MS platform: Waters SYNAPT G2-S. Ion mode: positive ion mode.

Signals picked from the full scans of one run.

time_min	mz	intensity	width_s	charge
10.55	144.617	4.7e2	12	-
10.57	375.223	8.6e2	6	-
10.57	409.180	4.4e2	22	-
10.60	726.830	4.5e2	8	-
10.60	158.117	3.8e2	15	-
10.60	435.208	3.7e2	10	-
10.62	130.122	6.7e2	15	-
10.63	369.248	1.5e3	17	-
10.65	373.243	4.1e2	19	-
10.70	242.641	8.0e2	11	2
10.70	758.217	4.7e2	54	-
10.72	370.251	4.1e2	12	-
10.72	185.128	3.7e2	16	-
10.74	605.276	1.3e3	6	2
10.74	484.273	4.2e2	9	-
10.75	401.122	3.6e2	11	-
10.80	684.201	4.8e2	33	-
10.83	300.151	4.9e2	23	-
10.87	210.112	5.7e2	68	-
10.87	300.155	4.0e2	22	-
10.89	514.532	4.6e2	26	-
10.90	124.087	5.7e2	36	-
10.90	256.118	5.0e2	43	-
10.90	253.154	4.6e2	23	-
10.92	206.044	5.0e2	32	-
10.97	170.093	4.2e2	12	-
10.99	361.365	1.2e3	79	-
11.01	334.337	1.2e3	109	-
11.01	846.308	4.0e2	11	1
11.07	284.330	1.3e3	123	-
11.07	212.237	4.4e2	13	-
11.07	578.266	4.4e2	5	-
11.12	267.133	3.8e2	9	-
11.14	758.222	5.6e2	32	-
11.14	255.105	5.6e2	43	-
11.15	236.149	1.1e3	104	-
11.17	471.212	5.1e2	5	-
11.24	468.076	7.3e2	5	-
11.26	458.470	4.7e2	46	-
11.27	124.024	6.7e2	51	-
